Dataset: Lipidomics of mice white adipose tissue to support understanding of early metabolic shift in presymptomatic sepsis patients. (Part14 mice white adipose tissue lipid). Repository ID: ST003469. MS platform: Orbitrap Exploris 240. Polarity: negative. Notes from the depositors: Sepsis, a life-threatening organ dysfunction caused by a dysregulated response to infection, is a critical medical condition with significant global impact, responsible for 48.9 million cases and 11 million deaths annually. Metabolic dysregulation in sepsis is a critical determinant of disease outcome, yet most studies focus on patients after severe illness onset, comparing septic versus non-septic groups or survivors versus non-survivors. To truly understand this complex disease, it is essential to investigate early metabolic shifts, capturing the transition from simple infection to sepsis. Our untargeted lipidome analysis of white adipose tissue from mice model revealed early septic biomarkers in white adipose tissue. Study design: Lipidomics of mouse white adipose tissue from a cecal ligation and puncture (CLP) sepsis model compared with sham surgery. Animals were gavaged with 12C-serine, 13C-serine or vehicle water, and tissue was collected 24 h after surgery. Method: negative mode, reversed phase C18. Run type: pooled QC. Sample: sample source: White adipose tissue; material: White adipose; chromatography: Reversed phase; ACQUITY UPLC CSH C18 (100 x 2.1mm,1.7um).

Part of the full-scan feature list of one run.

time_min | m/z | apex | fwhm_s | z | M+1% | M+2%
3.76 | 202.079 | 1.3e7 | 5 | 1 | 10 | -
3.76 | 224.027 | 9.7e6 | 5 | 1 | 10 | 4
3.76 | 1438.316 | 7.2e6 | 5 | 1 | 117 | 73
3.76 | 1456.241 | 5.2e6 | 6 | 1 | 125 | -
3.76 | 203.087 | 4.0e6 | 5 | - | - | -
3.77 | 729.178 | 4.5e8 | 5 | 1 | 70 | 55
3.77 | 313.078 | 2.6e8 | 5 | 1 | 24 | 14
3.77 | 239.060 | 1.8e8 | 5 | - | - | -
3.77 | 387.097 | 1.0e8 | 5 | 1 | 32 | 19
3.77 | 223.028 | 7.0e7 | 5 | - | - | -
3.77 | 240.058 | 2.4e7 | 4 | 1 | 10 | 6
3.77 | 297.047 | 2.3e7 | 5 | - | - | -
3.77 | 241.056 | 1.7e7 | 5 | - | - | -
3.77 | 719.149 | 1.4e7 | 6 | 1 | 65 | 74
3.77 | 755.174 | 9.1e6 | 5 | 1 | 70 | 51
3.77 | 225.025 | 7.0e6 | 5 | - | - | -
3.77 | 1420.263 | 5.2e6 | 8 | 1 | 140 | -
3.77 | 298.046 | 4.7e6 | 5 | - | - | -
3.77 | 1437.315 | 4.6e6 | 5 | - | - | -
3.79 | 810.035 | 6.3e6 | 19 | - | - | -
3.80 | 800.142 | 8.4e6 | 16 | 1 | 80 | -
3.80 | 447.064 | 8.1e6 | 5 | 1 | 33 | 23
3.81 | 519.103 | 5.2e7 | 5 | 1 | 50 | 30
3.81 | 669.120 | 1.3e7 | 4 | 1 | 65 | 46
3.81 | 357.014 | 5.8e6 | 5 | 1 | 21 | 15
3.84 | 799.141 | 1.2e7 | 16 | - | - | -
3.86 | 818.066 | 5.4e6 | 15 | 1 | 79 | 82
3.90 | 595.101 | 2.9e7 | 4 | 1 | 56 | 39
3.90 | 774.039 | 5.6e6 | 4 | 1 | 66 | 83
3.90 | 755.115 | 4.0e6 | 5 | 1 | 66 | 52
3.91 | 784.068 | 5.3e6 | 5 | 1 | 62 | 43
3.97 | 715.126 | 1.5e7 | 5 | 1 | 65 | 51
4.05 | 671.099 | 1.1e7 | 4 | 1 | 66 | 45
4.05 | 803.104 | 8.8e6 | 5 | 1 | 75 | 64
4.05 | 784.068 | 4.0e6 | 6 | - | - | -
4.06 | 595.101 | 1.3e8 | 5 | 1 | 56 | 42
4.06 | 641.107 | 9.0e6 | 5 | 1 | 61 | 42
4.06 | 731.066 | 8.0e6 | 4 | 1 | 65 | 50
4.06 | 721.127 | 7.1e6 | 5 | 1 | 63 | 85
4.06 | 505.051 | 6.8e6 | 5 | 1 | 47 | 31
4.07 | 685.151 | 5.1e6 | 6 | 1 | 64 | 49
4.07 | 667.141 | 4.5e6 | 5 | 1 | 64 | 42
4.07 | 748.146 | 3.9e6 | 5 | 1 | 66 | 44
4.13 | 655.159 | 9.4e6 | 9 | 1 | 62 | 44
4.14 | 818.065 | 6.6e6 | 5 | 1 | 70 | 83
4.15 | 223.028 | 1.4e7 | 4 | - | - | -
4.15 | 297.047 | 8.5e6 | 4 | - | - | -
4.15 | 431.032 | 5.1e6 | 4 | 1 | 38 | 26
4.15 | 521.082 | 3.9e6 | 5 | 1 | 43 | 31
4.17 | 745.118 | 9.3e6 | 4 | 1 | 69 | 55
4.18 | 519.103 | 5.8e6 | 5 | 1 | 49 | 28
4.19 | 739.156 | 7.7e6 | 5 | 1 | 59 | 39
4.19 | 758.080 | 4.3e6 | 5 | 1 | 60 | 72
4.20 | 803.105 | 5.0e6 | 5 | 1 | 74 | 64
4.20 | 748.051 | 4.3e6 | 5 | 1 | 54 | 97
4.28 | 799.141 | 5.7e6 | 5 | 1 | 68 | 52
4.28 | 808.037 | 4.2e6 | 5 | 1 | 66 | 110
4.29 | 818.066 | 5.6e6 | 5 | 1 | 68 | 80
4.38 | 916.007 | 5.0e6 | 8 | 1 | 57 | 47
4.40 | 914.009 | 4.1e6 | 8 | 1 | 72 | -
4.41 | 905.113 | 4.4e6 | 7 | 1 | 70 | 54
4.43 | 743.139 | 2.2e8 | 5 | 1 | 71 | 59
4.43 | 803.105 | 1.5e7 | 5 | 1 | 73 | 60
4.43 | 797.126 | 4.1e6 | 10 | - | - | -
4.43 | 875.143 | 4.0e6 | 11 | 1 | 73 | 56
4.44 | 671.099 | 8.1e7 | 8 | 1 | 61 | 48
4.44 | 850.037 | 8.5e6 | 11 | 1 | 84 | 97
4.44 | 789.144 | 7.4e6 | 7 | 1 | 76 | 58
4.44 | 831.113 | 6.2e6 | 10 | 1 | 69 | 60
4.44 | 860.065 | 6.0e6 | 10 | 1 | 73 | 63
4.44 | 202.079 | 4.6e6 | 6 | 1 | 11 | -
4.44 | 717.104 | 3.9e6 | 8 | 1 | 57 | 62
4.48 | 1187.251 | 6.0e6 | 4 | 1 | 106 | -
4.48 | 1097.201 | 5.1e6 | 4 | 1 | 110 | -
4.49 | 639.128 | 3.8e6 | 5 | 1 | 57 | 42
4.50 | 755.096 | 8.8e6 | 7 | 1 | 59 | 43
4.50 | 763.992 | 5.6e6 | 10 | 1 | 55 | 99
4.50 | 774.021 | 5.3e6 | 11 | 1 | 59 | 74
4.50 | 953.122 | 4.6e6 | 5 | 1 | 91 | 88
4.59 | 519.103 | 4.0e6 | 7 | 1 | 47 | 29
4.66 | 848.058 | 4.3e6 | 6 | 1 | 73 | 90
4.73 | 893.084 | 4.1e6 | 4 | - | - | -
4.74 | 873.159 | 1.0e7 | 14 | 1 | 79 | 65
4.76 | 731.066 | 5.5e6 | 5 | 1 | 56 | 59
4.77 | 882.055 | 5.7e6 | 16 | 1 | 64 | 108
4.78 | 803.197 | 6.4e8 | 5 | 1 | 73 | 62
4.78 | 223.028 | 2.0e8 | 6 | - | - | -
4.78 | 240.059 | 8.0e7 | 5 | 1 | 9 | 4
4.78 | 387.097 | 5.3e7 | 5 | 1 | 32 | 19
4.78 | 224.027 | 2.6e7 | 6 | 1 | 9 | 7
4.78 | 225.025 | 2.1e7 | 6 | - | - | -
4.78 | 795.166 | 1.5e7 | 7 | 1 | 59 | 38
4.78 | 794.169 | 1.3e7 | 8 | - | - | -
4.78 | 829.193 | 8.2e6 | 6 | - | - | -
4.78 | 830.193 | 7.3e6 | 5 | 1 | 67 | 42
4.79 | 239.060 | 5.4e8 | 5 | - | - | -
4.79 | 313.078 | 9.7e7 | 6 | 1 | 21 | 15
4.79 | 241.056 | 5.5e7 | 5 | - | - | -
4.79 | 793.168 | 1.5e7 | 8 | - | - | -
4.79 | 202.079 | 1.3e7 | 6 | 1 | 13 | -
4.79 | 297.047 | 1.0e7 | 6 | - | - | -
4.79 | 203.087 | 3.8e6 | 6 | - | - | -
4.82 | 885.053 | 4.0e6 | 24 | - | - | -
4.89 | 892.084 | 5.2e6 | 10 | - | - | -
4.90 | 894.082 | 4.6e6 | 25 | 1 | 61 | 39
4.95 | 789.144 | 1.8e8 | 5 | 1 | 73 | 61
4.95 | 671.099 | 1.2e8 | 5 | 1 | 61 | 48
4.95 | 743.139 | 1.1e8 | 5 | 1 | 70 | 57
4.95 | 905.113 | 6.0e6 | 7 | 1 | 77 | 61
4.95 | 699.094 | 4.1e6 | 5 | 1 | 55 | 43
4.95 | 779.116 | 3.8e6 | 6 | 1 | 66 | 88
4.99 | 914.009 | 4.3e6 | 7 | 1 | 63 | 104
5.14 | 803.105 | 4.1e6 | 5 | 1 | 78 | 68
5.15 | 953.122 | 4.4e6 | 6 | 1 | 94 | 88
5.17 | 563.130 | 1.8e7 | 5 | 1 | 51 | 35
5.18 | 695.130 | 6.4e6 | 8 | 1 | 54 | 37
5.18 | 724.083 | 5.0e6 | 7 | 1 | 55 | 39
5.19 | 714.054 | 6.1e6 | 8 | 1 | 51 | 70
5.20 | 671.099 | 7.5e6 | 5 | 1 | 63 | 46
5.21 | 789.144 | 1.7e7 | 5 | 1 | 73 | 59
5.31 | 857.131 | 1.1e7 | 8 | 1 | 68 | -
5.32 | 743.140 | 5.3e8 | 5 | 1 | 71 | 58
5.32 | 779.115 | 1.7e7 | 7 | 1 | 74 | 86
5.32 | 789.144 | 1.6e7 | 5 | 1 | 68 | 55
5.32 | 806.134 | 1.2e7 | 8 | 1 | 66 | 58
5.32 | 653.087 | 4.0e6 | 5 | - | - | -
5.33 | 870.001 | 1.5e7 | 7 | 1 | 61 | 47
5.33 | 868.003 | 1.3e7 | 7 | 1 | 72 | -
5.33 | 879.033 | 1.3e7 | 8 | - | - | -
5.33 | 859.111 | 9.2e6 | 8 | 1 | 81 | 62
5.33 | 202.079 | 6.6e6 | 7 | 1 | 12 | -
5.33 | 888.061 | 6.5e6 | 8 | 1 | 68 | -
5.36 | 880.030 | 1.5e7 | 8 | 1 | 59 | 35
5.37 | 878.032 | 1.7e7 | 8 | - | - | -
5.37 | 890.060 | 4.0e6 | 8 | 1 | 44 | -
5.45 | 813.174 | 8.5e6 | 7 | 1 | 65 | 49
5.45 | 832.099 | 4.7e6 | 8 | 1 | 68 | 75
5.46 | 893.156 | 5.0e7 | 5 | 1 | 83 | 78
5.46 | 803.105 | 1.4e7 | 5 | 1 | 78 | 65
5.46 | 223.028 | 5.2e6 | 6 | - | - | -
5.48 | 824.068 | 5.1e6 | 8 | 1 | 59 | -
5.48 | 822.070 | 4.6e6 | 8 | 1 | 66 | -
5.48 | 297.047 | 4.1e6 | 5 | - | - | -
5.57 | 857.132 | 5.9e6 | 7 | 1 | 66 | -
5.58 | 743.139 | 1.0e8 | 6 | 1 | 70 | 59
5.58 | 859.105 | 9.7e6 | 6 | 1 | 78 | 62
5.58 | 870.001 | 9.5e6 | 7 | 1 | 61 | 52
5.58 | 779.115 | 6.9e6 | 6 | 1 | 71 | 91
5.58 | 806.137 | 4.6e6 | 6 | 1 | 70 | 65
5.58 | 789.144 | 4.5e6 | 6 | 1 | 76 | 66
5.59 | 857.518 | 4.3e6 | 6 | 1 | 46 | 13
5.60 | 878.032 | 1.5e7 | 8 | 1 | 72 | 89
5.60 | 868.004 | 8.4e6 | 7 | 1 | 71 | -
5.62 | 888.061 | 6.7e6 | 8 | 1 | 70 | -
5.70 | 893.155 | 2.6e7 | 9 | 1 | 84 | 74
5.70 | 1030.047 | 6.9e6 | 7 | 1 | 65 | 43
5.70 | 1028.049 | 6.3e6 | 7 | 1 | 90 | -
5.70 | 1009.128 | 4.4e6 | 7 | 1 | 82 | 67
5.78 | 743.139 | 1.5e7 | 5 | 1 | 72 | 51
5.78 | 789.144 | 6.4e6 | 5 | 1 | 74 | 60
5.78 | 829.115 | 4.1e6 | 6 | 1 | 62 | 52
5.81 | 863.163 | 6.6e6 | 6 | 1 | 77 | 69
5.81 | 817.158 | 3.9e6 | 6 | 1 | 76 | 67
5.87 | 1009.127 | 6.4e6 | 7 | 1 | 82 | 70
5.88 | 893.156 | 5.5e7 | 6 | 1 | 85 | 78
5.88 | 803.105 | 2.0e7 | 7 | 1 | 71 | 63
5.88 | 1028.049 | 9.3e6 | 6 | 1 | 90 | 102
5.88 | 1020.018 | 7.8e6 | 7 | 1 | 68 | 56
5.88 | 1018.020 | 5.7e6 | 7 | 1 | 82 | -
5.88 | 1007.148 | 4.6e6 | 8 | 1 | 85 | -
5.88 | 1038.078 | 4.4e6 | 6 | 1 | 77 | 75
5.88 | 956.152 | 3.9e6 | 6 | 1 | 79 | 68
5.92 | 769.148 | 4.5e6 | 5 | 1 | 55 | 41
5.97 | 939.161 | 4.4e6 | 6 | 1 | 83 | 74
6.00 | 857.132 | 1.1e7 | 8 | 1 | 71 | -
6.00 | 807.136 | 4.0e6 | 8 | - | - | -
6.01 | 789.144 | 8.6e7 | 6 | 1 | 73 | 62
6.01 | 743.139 | 8.3e7 | 6 | 1 | 74 | 60
6.01 | 779.116 | 1.5e7 | 6 | 1 | 74 | 92
6.01 | 870.001 | 1.3e7 | 8 | 1 | 62 | 51
6.01 | 1487.286 | 6.0e6 | 5 | 1 | 133 | -
6.02 | 859.111 | 8.7e6 | 8 | 1 | 79 | 72
6.03 | 806.136 | 5.6e6 | 7 | - | - | -
6.04 | 868.004 | 1.1e7 | 8 | 1 | 73 | -
6.04 | 878.032 | 1.0e7 | 8 | 1 | 71 | 86
6.09 | 845.146 | 3.8e6 | 3 | 1 | 66 | 55
6.12 | 797.165 | 5.6e6 | 5 | 1 | 66 | 48
6.12 | 966.104 | 3.8e6 | 18 | - | - | -
6.14 | 729.178 | 3.9e8 | 5 | 1 | 67 | 53
6.14 | 521.082 | 6.2e7 | 5 | 1 | 44 | 30
6.14 | 611.133 | 3.9e7 | 5 | 1 | 54 | 41
6.14 | 593.122 | 1.4e7 | 5 | 1 | 50 | 37
6.14 | 683.172 | 4.1e6 | 5 | 1 | 56 | 44
6.17 | 959.073 | 4.0e6 | 18 | 1 | 82 | -
6.18 | 202.079 | 1.2e7 | 9 | 1 | 11 | -
6.19 | 877.215 | 6.2e8 | 7 | 1 | 79 | 70
6.19 | 239.060 | 4.2e8 | 7 | - | - | -
6.19 | 313.078 | 1.8e8 | 7 | 1 | 23 | 13
6.19 | 240.059 | 5.4e7 | 7 | 1 | 8 | 6
6.19 | 241.056 | 4.0e7 | 7 | - | - | -
